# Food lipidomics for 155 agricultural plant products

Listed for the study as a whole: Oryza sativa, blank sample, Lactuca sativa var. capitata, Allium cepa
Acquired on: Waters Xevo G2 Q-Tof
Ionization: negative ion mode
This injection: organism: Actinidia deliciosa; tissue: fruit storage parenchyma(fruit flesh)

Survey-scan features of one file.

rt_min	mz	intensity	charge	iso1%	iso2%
3.47	200.859	1.7e2	-	-	-
3.47	866.540	1.5e2	-	-	-
3.47	672.461	1.8e2	-	-	-
3.47	435.955	1.8e2	-	-	-
3.48	865.508	3.4e2	-	-	-
3.48	116.028	1.7e2	-	-	-
3.48	121.041	1.4e2	-	-	-
3.49	109.041	4.3e2	-	-	-
3.49	159.974	1.4e2	-	-	-
3.49	115.922	9.5e1	-	-	-
3.49	159.980	2.8e2	-	-	-
3.49	286.759	2.1e2	-	-	-
3.49	729.468	1.6e2	-	-	-
3.50	320.720	3.8e2	-	-	-
3.50	144.927	1.9e2	-	-	-
3.50	1053.503	1.8e2	-	-	-
3.50	654.433	1.0e2	-	-	-
3.50	972.573	4.5e2	-	-	-
3.50	973.548	3.3e2	-	-	-
3.52	134.897	1.8e2	-	-	-
3.54	932.445	4.1e2	-	-	-
3.54	900.496	1.6e2	-	-	-
3.54	160.977	1.3e2	-	-	-
3.56	101.934	2.2e2	-	-	-
3.57	144.882	3.1e2	-	-	-
3.59	669.455	3.5e2	-	-	-
3.62	136.052	4.9e2	-	-	-
3.62	958.574	4.0e2	-	-	-
3.62	979.417	1.7e2	-	-	-
3.63	968.549	2.3e2	-	-	-
3.65	782.496	4.7e2	1	68	-
3.66	173.009	3.0e2	-	-	-
3.66	115.920	2.8e2	-	-	-
3.66	112.015	2.4e2	-	-	-
3.66	866.531	2.3e2	-	-	-
3.66	758.495	2.1e2	-	-	-
3.67	740.521	5.1e2	-	-	-
3.67	828.518	3.5e2	-	-	-
3.67	134.036	1.3e2	-	-	-
3.68	695.468	5.0e2	-	-	-
